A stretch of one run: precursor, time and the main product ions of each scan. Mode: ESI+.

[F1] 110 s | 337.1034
104.0654: 13 | 337.1013: 100

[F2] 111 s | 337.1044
336.9968: 16 | 337.1025: 100

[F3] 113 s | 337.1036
230.4627: 18 | 337.1000: 100

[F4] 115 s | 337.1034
230.0497: 9 | 337.1072: 100

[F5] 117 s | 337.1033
195.0919: 13 | 260.5278: 5 | 337.0999: 100

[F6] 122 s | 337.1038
286.1516: 100 | 296.9911: 62 | 329.1900: 39

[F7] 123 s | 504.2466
112.1269: 5 | 113.1142: 16 | 172.1313: 17 | 190.1432: 100 | 191.1385: 11 | 193.1620: 6 | 316.1383: 10 | 483.2520: 11

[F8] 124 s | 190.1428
93.0732: 10 | 130.1049: 10 | 130.1183: 18 | 155.1014: 8 | 172.1296: 22 | 173.1385: 10 | 190.1397: 100

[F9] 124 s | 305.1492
304.0974: 6 | 304.1670: 8 | 304.2299: 5 | 305.1074: 22 | 305.1603: 100

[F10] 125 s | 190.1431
95.0693: 8 | 112.1062: 11 | 172.1250: 31 | 173.0370: 8 | 190.1463: 100

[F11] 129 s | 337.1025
209.9611: 5 | 337.1044: 100

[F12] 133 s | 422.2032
118.0636: 20 | 160.0441: 10 | 170.0801: 11 | 171.0840: 15 | 172.0569: 12 | 179.9940: 16 | 180.9931: 15 | 208.1448: 6 |
218.0616: 12 | 219.0736: 22 | 225.0465: 16 | 239.1543: 18 | 247.0942: 15 | 250.1474: 12 | 263.1608: 13 | 268.1543: 15 |
286.1758: 16 | 302.1638: 15 | 325.2737: 14 | 326.1399: 18 | 338.1451: 30 | 340.1405: 11 | 367.1769: 6 | 379.0981: 13 |
386.1031: 10 | 386.1484: 17 | 388.1841: 20 | 404.1295: 21 | 404.1961: 100 | 404.3081: 3 | 405.1672: 10 | 405.1961: 6

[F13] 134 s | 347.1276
126.0662: 16 | 153.0086: 11 | 170.0689: 12 | 173.1135: 15 | 175.0578: 10 | 185.0720: 100 | 186.0880: 31 | 209.0839: 16 |
244.1474: 9 | 285.2022: 10 | 288.1759: 17 | 330.1996: 14 | 347.1284: 5

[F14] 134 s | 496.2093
115.0045: 21 | 133.0504: 14 | 170.0500: 17 | 177.1189: 9 | 181.1018: 12 | 185.0518: 12 | 185.0779: 100 | 187.0927: 6 |
196.1391: 9 | 197.0796: 5 | 198.1391: 9 | 209.0891: 24 | 218.0611: 5 | 227.7374: 3 | 232.1531: 10 | 251.1144: 9 |
260.1412: 17 | 261.0394: 20 | 262.1115: 9 | 262.1520: 20 | 262.1830: 10 | 263.0663: 8 | 267.0624: 12 | 281.1064: 8 |
282.1219: 18 | 293.0984: 9 | 295.1151: 14 | 313.1642: 14 | 317.1245: 19 | 337.1137: 9 | 347.0982: 13 | 388.1201: 10 |
418.1331: 8 | 479.2276: 9

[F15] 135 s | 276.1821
96.0693: 52 | 163.1321: 11 | 172.0644: 41 | 196.1653: 30 | 198.1437: 84 | 216.1488: 100 | 241.1105: 57 | 241.1544: 32 |
260.1130: 39 | 260.1763: 38

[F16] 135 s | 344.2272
89.0634: 11 | 105.0354: 5 | 106.0370: 4 | 125.0579: 2 | 133.0832: 22 | 151.1005: 2 | 163.0554: 8 | 163.0775: 10 |
164.0403: 4 | 164.0817: 8 | 171.0772: 3 | 172.0687: 5 | 177.1079: 6 | 178.1122: 4 | 185.0756: 3 | 238.9211: 3 |
238.9635: 1 | 239.1554: 8 | 239.2126: 1 | 239.2840: 1 | 265.1666: 2 | 283.1706: 8 | 313.0953: 4 | 318.0939: 1 |
327.0923: 2 | 327.1979: 100 | 328.2041: 28 | 329.0710: 2 | 329.2080: 5 | 329.6975: 1 | 333.7080: 1

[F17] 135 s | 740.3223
149.0437: 2 | 166.1211: 2 | 169.1246: 2 | 171.1075: 3 | 179.1073: 1 | 182.1460: 3 | 184.0977: 2 | 187.0995: 2 |
187.1325: 5 | 189.0981: 2 | 196.1130: 2 | 196.1349: 2 | 196.1555: 3 | 208.1356: 2 | 214.1456: 10 | 215.1327: 2 |
218.0550: 2 | 226.1403: 2 | 242.1329: 2 | 244.1576: 1 | 249.0419: 3 | 254.9354: 1 | 259.9294: 2 | 260.0102: 2 |
260.1498: 100 | 261.1426: 13 | 262.0895: 4 | 262.1638: 48 | 263.1714: 11 | 278.1477: 2 | 309.1257: 3 | 325.1083: 2 |
328.1996: 2 | 366.1278: 2 | 385.0657: 2 | 539.1621: 2

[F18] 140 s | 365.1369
134.0857: 13 | 179.0906: 11 | 322.2002: 15 | 346.1976: 10 | 360.2136: 10 | 363.0993: 10 | 363.1666: 100

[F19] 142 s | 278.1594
88.0419: 4 | 90.0581: 1 | 102.0538: 4 | 114.0522: 4 | 114.1246: 4 | 118.0438: 12 | 171.1117: 3 | 173.1413: 1 |
184.1208: 2 | 189.1134: 3 | 201.0650: 3 | 218.1228: 3 | 221.2719: 2 | 226.1257: 3 | 227.1506: 3 | 233.1752: 2 |
242.1285: 2 | 243.1493: 2 | 249.0645: 3 | 250.8433: 3 | 258.1870: 1 | 259.1726: 3 | 260.1267: 2 | 261.0995: 4 |
275.0724: 3 | 276.1818: 3 | 278.1576: 100

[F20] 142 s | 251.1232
167.1441: 98 | 175.0663: 27 | 249.1170: 100

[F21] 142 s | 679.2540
154.9633: 11 | 163.0762: 6 | 256.0985: 7 | 287.1652: 8 | 288.1158: 8 | 318.2290: 8 | 321.2029: 5 | 337.1027: 58 |
338.0719: 7 | 338.1052: 19 | 344.2181: 6 | 358.7324: 8 | 358.7826: 2 | 361.1227: 6 | 365.0533: 5 | 365.1344: 100 |
366.1413: 18 | 367.1285: 9 | 381.0553: 6 | 383.0456: 5 | 401.2173: 5 | 420.1967: 7 | 458.1703: 6 | 489.1455: 5 |
585.1282: 6 | 639.0151: 5 | 676.3878: 6

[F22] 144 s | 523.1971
133.0854: 14 | 141.0933: 7 | 181.0932: 9 | 182.0798: 9 | 215.0260: 7 | 223.0959: 11 | 247.1793: 6 | 260.9868: 8 |
265.0689: 9 | 276.1031: 11 | 278.1456: 9 | 278.1740: 8 | 279.3120: 4 | 289.0809: 8 | 306.1646: 7 | 307.0958: 8 |
317.1027: 8 | 337.0657: 16 | 337.1056: 100 | 338.0794: 15 | 338.1098: 13 | 339.0991: 16 | 343.1404: 10 | 353.1187: 2 |
365.1249: 8 | 366.1499: 5 | 371.9957: 2 | 383.1335: 5 | 411.1198: 6 | 467.2228: 5 | 487.1802: 2 | 488.1851: 6

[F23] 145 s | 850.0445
155.9847: 15 | 236.9565: 11 | 250.9152: 12 | 262.1645: 16 | 288.0021: 10 | 327.9684: 9 | 332.1806: 10 | 339.9221: 5 |
343.0860: 14 | 371.1604: 13 | 381.1135: 8 | 391.8886: 12 | 409.1578: 7 | 411.9306: 28 | 469.9463: 11 | 471.9443: 3 |
482.9484: 17 | 541.0930: 10 | 543.9633: 12 | 563.1798: 12 | 563.9562: 12 | 572.0143: 12 | 620.1578: 7 | 635.9819: 11 |
644.2318: 14 | 675.9268: 15 | 677.2362: 4 | 780.1910: 8 | 807.8593: 18 | 808.0114: 100 | 808.9690: 15 | 809.0312: 13 |
810.0276: 6 | 817.1884: 6 | 848.2986: 4 | 850.0330: 35

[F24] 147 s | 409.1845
209.0489: 50 | 237.1627: 28 | 247.0387: 32 | 249.0460: 35 | 250.0710: 41 | 255.0679: 46 | 349.1766: 41 | 354.1613: 28 |
358.1494: 27 | 383.1274: 40 | 407.0163: 28 | 407.1434: 46 | 407.1853: 100

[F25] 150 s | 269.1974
112.0846: 12 | 203.1041: 15 | 233.1646: 17 | 235.1721: 9 | 251.1109: 10 | 251.2313: 16 | 253.1194: 11 | 269.1981: 100

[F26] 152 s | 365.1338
124.0339: 72 | 128.0552: 77 | 153.0782: 70 | 174.0711: 51 | 184.0905: 86 | 193.0061: 80 | 207.0659: 75 | 210.1127: 48 |
215.0803: 72 | 223.9421: 16 | 262.1201: 96 | 276.1133: 52 | 303.1971: 64 | 319.1042: 51 | 343.8848: 91 | 347.1202: 100 |
347.2867: 46 | 348.1610: 78 | 348.1879: 51 | 363.2148: 65 | 363.2465: 96 | 363.2809: 29

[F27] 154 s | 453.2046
103.0326: 5 | 137.0401: 18 | 160.0817: 18 | 198.0753: 13 | 225.0558: 4 | 234.0810: 13 | 240.1287: 20 | 244.0811: 19 |
313.0471: 15 | 351.1978: 10 | 392.8155: 4 | 393.1882: 11 | 396.1994: 12 | 407.1203: 16 | 419.2276: 11 | 421.1300: 17 |
435.1898: 12 | 436.2435: 20 | 451.1783: 67 | 451.2181: 100

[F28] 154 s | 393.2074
151.0802: 61 | 169.0866: 23 | 181.0798: 46 | 184.1033: 55 | 197.0697: 100 | 199.0578: 31 | 233.0917: 34 | 284.1548: 56 |
301.1545: 47 | 340.1720: 39 | 347.1812: 56 | 356.1655: 19 | 356.1932: 39 | 373.1362: 38 | 374.1717: 59 | 377.3202: 38 |
391.0330: 40

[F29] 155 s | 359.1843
98.0987: 13 | 100.0797: 13 | 105.0269: 13 | 157.0609: 15 | 162.0925: 10 | 162.8460: 10 | 163.0781: 100 | 166.1194: 14 |
172.0627: 11 | 197.0416: 9 | 203.0965: 12 | 207.1388: 3 | 221.0991: 13 | 224.1724: 9 | 225.1115: 11 | 235.0993: 9 |
241.2625: 7 | 249.1997: 12 | 251.1286: 11 | 258.7818: 3 | 280.1629: 8 | 311.1636: 10 | 313.1606: 10 | 323.1811: 8 |
328.1996: 5 | 333.2299: 8 | 341.1563: 11 | 344.2198: 7 | 357.2421: 13

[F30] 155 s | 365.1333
163.0526: 10 | 165.0888: 3 | 196.1199: 7 | 204.0628: 9 | 250.1385: 8 | 278.1406: 6 | 301.0035: 6 | 345.2412: 6 |
345.9638: 7 | 363.1257: 4 | 363.2143: 9 | 363.2428: 12 | 365.1298: 100

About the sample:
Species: Homo sapiens
Mass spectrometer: maXis
Run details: extract: 80% methanol; treatment: decomposition of donor body outdoors; clinical group: deceased; method: reverse phase C18, positive ESI, maXis II; material: skin swab
Dataset: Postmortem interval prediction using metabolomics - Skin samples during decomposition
